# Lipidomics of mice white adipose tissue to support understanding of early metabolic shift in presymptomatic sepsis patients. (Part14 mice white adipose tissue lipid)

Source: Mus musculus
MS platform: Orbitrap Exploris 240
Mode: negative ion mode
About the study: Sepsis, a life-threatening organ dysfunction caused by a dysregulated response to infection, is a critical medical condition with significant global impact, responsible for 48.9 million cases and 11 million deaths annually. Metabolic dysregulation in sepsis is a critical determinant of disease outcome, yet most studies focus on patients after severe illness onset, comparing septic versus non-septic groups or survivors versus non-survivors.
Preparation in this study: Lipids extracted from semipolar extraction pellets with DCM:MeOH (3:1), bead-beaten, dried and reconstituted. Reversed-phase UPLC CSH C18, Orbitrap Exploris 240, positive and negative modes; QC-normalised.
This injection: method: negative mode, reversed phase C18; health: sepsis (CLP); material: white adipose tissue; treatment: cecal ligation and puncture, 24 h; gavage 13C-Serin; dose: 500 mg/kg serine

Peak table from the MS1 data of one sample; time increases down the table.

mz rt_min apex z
452.278 1.42 3.7e5 -
609.987 1.42 3.1e5 -
623.029 1.42 3.1e5 1
201.071 1.42 1.9e5 -
611.986 1.42 1.9e5 -
621.014 1.42 1.6e5 -
614.997 1.42 1.6e5 -
650.044 1.42 1.5e5 -
645.992 1.43 8.7e5 1
203.087 1.43 7.7e5 -
604.043 1.43 7.0e5 1
497.092 1.43 6.5e5 1
627.067 1.43 6.0e5 1
583.985 1.43 5.0e5 1
593.097 1.43 3.1e5 -
203.074 1.43 2.6e5 -
572.384 1.43 2.3e5 -
688.039 1.43 2.3e5 -
605.007 1.43 2.0e5 -
1035.132 1.43 1.6e5 1
641.377 1.43 1.6e5 -
227.493 1.43 1.6e5 -
552.012 1.43 1.5e5 -
240.058 1.44 1.3e6 1
224.027 1.44 1.3e6 1
241.056 1.44 1.1e6 -
225.025 1.44 1.0e6 -
656.021 1.44 8.6e5 1
509.100 1.44 8.6e5 1
621.092 1.44 7.4e5 1
645.073 1.44 5.8e5 1
974.154 1.44 5.3e5 1
487.112 1.44 4.7e5 1
507.121 1.44 4.6e5 -
674.026 1.44 4.2e5 1
499.070 1.44 3.9e5 -
620.092 1.44 3.1e5 -
561.040 1.44 3.0e5 -
1438.274 1.44 2.9e5 1
1441.272 1.44 2.8e5 1
508.122 1.44 2.8e5 -
445.084 1.44 2.6e5 -
544.038 1.44 2.6e5 -
1021.158 1.44 2.1e5 -
433.102 1.44 2.1e5 -
607.008 1.44 1.9e5 -
1011.131 1.44 1.6e5 -
632.999 1.44 1.5e5 -
594.014 1.45 9.1e5 1
608.988 1.45 5.3e5 -
549.091 1.45 4.5e5 1
501.069 1.45 2.3e5 -
551.012 1.45 1.9e5 -
526.090 1.45 1.9e5 -
640.017 1.45 1.8e5 1
649.988 1.45 1.8e5 -
533.118 1.45 1.8e5 -
629.988 1.45 1.6e5 -
623.954 1.46 6.8e5 1
621.957 1.46 6.1e5 1
610.984 1.46 3.3e5 -
612.999 1.46 1.9e5 -
594.098 1.46 1.6e5 -
493.069 1.47 1.6e5 -
620.017 1.48 1.9e5 -
485.338 1.49 7.1e5 1
478.294 1.50 2.7e5 1
678.977 1.51 3.3e5 -
426.103 1.53 1.2e6 1
581.958 1.53 1.2e6 1
563.033 1.53 1.2e6 1
591.987 1.53 7.3e5 1
462.080 1.53 6.5e5 -
464.077 1.53 5.7e5 -
225.008 1.53 3.7e5 -
665.998 1.53 2.1e5 1
417.207 1.53 1.6e5 -
637.053 1.54 4.3e5 1
655.977 1.54 3.9e5 1
571.929 1.54 3.3e5 1
549.071 1.54 2.6e5 1
645.948 1.54 2.0e5 1
638.011 1.55 2.4e5 1
610.061 1.55 2.1e5 -
653.086 1.55 1.8e5 1
627.983 1.56 4.1e5 1
611.058 1.56 1.5e5 1
449.043 1.57 3.6e5 1
609.036 1.58 4.9e5 1
663.958 1.58 4.0e5 1
493.069 1.58 3.0e5 1
521.082 1.58 2.9e5 1
371.066 1.58 2.4e5 1
617.934 1.58 2.3e5 1
667.953 1.58 1.5e5 1
655.061 1.59 9.0e5 1
673.987 1.59 6.2e5 1
684.015 1.59 4.0e5 1
205.840 1.64 4.3e5 -
436.283 1.64 2.8e5 1
219.845 1.67 6.1e5 -
219.175 1.67 3.0e5 1
700.021 1.67 2.1e5 1
681.096 1.67 1.8e5 1
655.976 1.68 3.2e5 1
478.134 1.68 3.2e5 1
666.005 1.68 1.7e5 1
683.057 1.69 9.0e5 1
567.088 1.69 6.3e5 1
691.953 1.69 6.2e5 1
701.982 1.69 3.8e5 1
521.082 1.69 2.0e5 1
695.948 1.69 2.0e5 1
412.043 1.71 2.3e5 1
637.054 1.72 3.8e5 1
547.092 1.72 2.4e5 1
566.017 1.72 2.1e5 1
431.123 1.72 1.5e5 1
533.040 1.74 3.3e5 1
551.965 1.74 1.8e5 1
645.947 1.74 1.8e5 1
229.920 1.76 2.0e5 -
579.083 1.78 3.2e5 -
596.009 1.79 1.3e6 1
606.038 1.79 7.0e5 1
207.837 1.79 4.5e5 -
229.874 1.79 1.8e5 -
209.834 1.79 1.6e5 -
217.866 1.80 2.5e5 -
299.002 1.80 2.2e5 -
440.027 1.80 1.9e5 1
481.969 1.81 1.3e6 1
210.950 1.81 7.0e5 -
256.955 1.81 6.1e5 -
445.079 1.81 5.6e5 1
221.842 1.81 4.3e5 -
215.868 1.81 3.7e5 -
541.980 1.81 3.5e5 1
516.079 1.81 3.1e5 -
506.050 1.81 3.1e5 1
485.963 1.81 2.5e5 1
552.009 1.81 2.5e5 1
490.002 1.81 1.7e5 1
517.080 1.81 1.7e5 1
471.941 1.81 1.6e5 1
487.125 1.81 1.5e5 1
341.049 1.82 3.0e5 -
661.978 1.82 1.4e5 1
626.002 1.84 8.8e5 1
607.077 1.84 6.7e5 1
563.069 1.84 3.2e5 1
581.994 1.84 3.1e5 1
663.958 1.84 1.5e5 -
636.031 1.85 5.9e5 1
655.060 1.85 2.4e5 1
665.952 1.85 1.6e5 1
700.021 1.85 1.6e5 -
651.107 1.86 4.0e5 1
653.083 1.86 2.4e5 1
673.985 1.86 2.4e5 1
357.013 1.87 7.5e5 1
449.043 1.87 7.2e5 1
521.082 1.87 4.5e5 1
371.066 1.87 4.0e5 1
567.088 1.87 3.7e5 1
573.091 1.87 1.8e5 1
219.892 1.87 1.8e5 -
221.889 1.87 1.7e5 -
684.015 1.87 1.6e5 1
448.087 1.88 7.0e5 1
442.052 1.88 4.1e5 1
300.026 1.88 3.8e5 -
406.145 1.88 3.2e5 1
439.192 1.88 3.0e5 1
458.116 1.88 2.4e5 1
277.217 1.88 2.3e5 1
301.023 1.88 2.2e5 -
468.145 1.88 2.2e5 1
489.174 1.88 2.1e5 1
498.070 1.88 1.9e5 1
462.139 1.88 1.9e5 1
239.949 1.88 1.8e5 -
297.047 1.88 1.6e5 -
421.226 1.88 1.5e5 -
523.061 1.90 1.7e5 -
225.897 1.91 2.1e5 -
493.242 1.93 2.7e5 1
636.349 1.93 1.8e5 1
698.320 1.93 1.5e5 1
221.025 1.95 3.4e5 -
204.974 1.96 1.5e5 -
655.976 1.97 6.1e5 1
596.010 1.98 9.2e5 1
577.085 1.98 8.6e5 1
637.052 1.98 6.6e5 1
606.038 1.98 4.3e5 1
585.981 1.98 4.3e5 1
645.947 1.98 3.5e5 -
647.945 1.98 3.1e5 -
1050.168 1.99 2.5e5 -
664.995 2.00 1.2e6 -
683.004 2.00 4.2e5 1
748.045 2.00 4.1e5 1
723.009 2.00 3.6e5 1
738.016 2.00 3.1e5 -
667.116 2.00 3.1e5 -
694.109 2.00 2.3e5 -
697.048 2.00 2.3e5 -
704.006 2.00 2.2e5 -
697.109 2.00 1.9e5 -
697.973 2.01 1.0e6 1
299.026 2.01 1.0e6 1
695.976 2.01 9.2e5 1
203.087 2.01 8.8e5 -
668.033 2.01 7.4e5 1
730.039 2.01 6.6e5 -
1122.192 2.01 5.1e5 -
685.003 2.01 4.7e5 1
507.121 2.01 3.5e5 1
1158.169 2.01 2.7e5 1
705.012 2.01 2.7e5 1
1184.171 2.01 2.7e5 1
665.062 2.01 2.5e5 -
701.968 2.01 2.5e5 -
625.031 2.01 2.4e5 -
739.016 2.01 2.4e5 -
740.014 2.01 2.0e5 -
201.071 2.01 1.9e5 -
257.768 2.01 1.9e5 -
627.028 2.01 1.6e5 -
561.131 2.02 1.0e6 1
607.137 2.02 9.9e5 1
635.059 2.02 5.2e5 1
623.109 2.02 4.9e5 1
658.004 2.02 4.6e5 1
719.091 2.02 4.6e5 1
678.061 2.02 4.2e5 -
693.035 2.02 3.3e5 1
359.084 2.02 2.8e5 -
606.140 2.02 2.7e5 -
560.135 2.02 2.6e5 -
1169.195 2.02 2.2e5 -
255.770 2.02 2.0e5 -
227.492 2.02 1.9e5 -
669.115 2.02 1.7e5 -
617.116 2.02 1.5e5 -
720.011 2.03 8.8e5 1
1123.193 2.03 6.1e5 -
665.993 2.03 5.8e5 1
695.109 2.03 5.8e5 1
701.086 2.03 5.0e5 1
732.038 2.03 3.4e5 1
203.074 2.03 3.3e5 -
681.025 2.03 3.2e5 -
679.025 2.03 2.7e5 -
750.044 2.03 2.4e5 -
661.959 2.03 1.9e5 -
285.065 2.03 1.8e5 -
762.057 2.03 1.8e5 -
1127.268 2.03 1.7e5 -
642.138 2.03 1.6e5 -
616.119 2.03 1.5e5 -
480.310 2.04 9.5e5 1
933.338 2.04 4.1e5 -
693.134 2.04 2.6e5 -
708.019 2.04 2.4e5 -
615.119 2.04 2.3e5 -
935.338 2.04 1.6e5 -
665.154 2.04 1.5e5 -
952.263 2.05 4.8e5 1
731.040 2.05 3.9e5 -
963.293 2.05 3.5e5 -
490.072 2.05 3.2e5 -
962.291 2.05 3.0e5 -
679.063 2.05 2.8e5 -
709.019 2.05 2.1e5 -
710.019 2.05 1.6e5 -
833.306 2.07 4.8e5 -
488.074 2.07 3.8e5 -
889.369 2.07 3.7e5 1
447.064 2.07 2.1e5 -
835.307 2.07 2.0e5 -
464.163 2.08 5.0e5 1
852.231 2.08 4.4e5 1
862.260 2.08 3.9e5 1
474.192 2.08 3.4e5 -
445.239 2.08 2.7e5 -
595.101 2.08 2.5e5 -
457.135 2.08 2.4e5 -
649.089 2.08 1.7e5 -
433.012 2.08 1.5e5 -
455.138 2.09 3.1e5 -
727.104 2.09 2.7e5 1
390.040 2.09 1.7e5 -
567.088 2.09 1.6e5 -
712.029 2.10 3.5e5 1
388.043 2.10 1.9e5 -
701.999 2.11 2.9e5 1
585.981 2.12 1.8e5 -
210.950 2.13 5.7e5 -
219.845 2.13 5.2e5 -
596.010 2.13 4.9e5 1
577.084 2.13 4.9e5 1
256.955 2.13 4.9e5 -
221.842 2.13 3.2e5 -
207.837 2.13 2.9e5 -
215.868 2.13 2.7e5 -
205.840 2.13 2.5e5 -
341.049 2.13 2.3e5 -
587.978 2.13 1.9e5 1
217.866 2.13 1.7e5 -
229.874 2.13 1.6e5 -
606.038 2.14 2.8e5 1
493.242 2.14 2.6e5 1
299.002 2.14 1.9e5 -
494.105 2.15 7.0e5 1
458.128 2.15 4.1e5 -
452.139 2.15 3.4e5 -
517.241 2.15 2.1e5 -
477.141 2.15 1.7e5 -
239.949 2.15 1.6e5 -
595.101 2.16 1.0e6 1
671.099 2.16 6.8e5 1
523.061 2.16 5.7e5 1
542.179 2.17 3.6e5 1
803.396 2.17 3.3e5 -
429.266 2.17 2.6e5 1
801.399 2.17 2.1e5 -
421.226 2.18 1.0e6 1
604.150 2.18 5.0e5 1
265.148 2.18 4.6e5 1
787.426 2.18 3.9e5 1
1358.055 2.18 3.4e5 1
291.200 2.18 3.0e5 1
683.504 2.18 2.8e5 1
751.515 2.18 2.6e5 -
495.221 2.18 2.5e5 1
248.900 2.18 2.2e5 -
305.216 2.18 2.0e5 -
781.427 2.18 1.9e5 -
310.870 2.18 1.9e5 -
997.811 2.18 1.8e5 1
783.425 2.18 1.7e5 -
343.994 2.18 1.5e5 -
752.510 2.20 1.1e6 1
339.200 2.20 8.9e5 1
474.192 2.20 7.7e5 1
297.153 2.20 6.8e5 1
735.520 2.20 6.7e5 1
672.137 2.20 3.9e5 1
277.184 2.20 3.9e5 -
320.886 2.20 3.6e5 -
785.426 2.20 3.2e5 1
253.217 2.20 3.0e5 -
372.901 2.20 2.7e5 -
293.179 2.20 2.5e5 -
784.426 2.20 2.3e5 -
429.195 2.20 2.2e5 -
309.174 2.20 2.1e5 -
725.492 2.20 2.1e5 -
365.246 2.20 1.9e5 -
310.931 2.20 1.6e5 -
353.200 2.20 1.6e5 -
740.124 2.20 1.6e5 -
1357.059 2.20 1.6e5 -
620.122 2.20 1.5e5 -
373.045 2.21 4.3e5 1
242.943 2.21 4.0e5 -
417.244 2.22 5.4e5 1
802.400 2.22 1.8e5 -
805.395 2.23 2.6e5 1
415.192 2.23 1.9e5 -
513.226 2.23 1.7e5 -
202.079 2.24 1.4e6 1
464.163 2.24 1.1e6 1
203.087 2.24 4.2e5 -
452.139 2.24 2.7e5 -
225.897 2.24 2.0e5 -
804.398 2.24 1.8e5 -
449.043 2.24 1.7e5 -
439.096 2.24 1.7e5 -
532.150 2.24 1.5e5 -
584.078 2.25 5.4e5 1
458.127 2.25 4.5e5 1
494.105 2.25 4.0e5 -
465.207 2.25 3.5e5 1
301.023 2.25 3.2e5 -
474.103 2.25 3.0e5 -
561.054 2.25 2.4e5 -
494.160 2.25 2.3e5 -
424.087 2.25 2.2e5 -
382.145 2.25 2.1e5 1
484.132 2.25 2.1e5 -
477.140 2.25 1.8e5 -
203.074 2.25 1.7e5 -
353.142 2.25 1.6e5 -
859.345 2.25 1.5e5 -
357.014 2.25 1.5e5 -
635.075 2.26 1.3e6 1
666.005 2.26 7.8e5 1
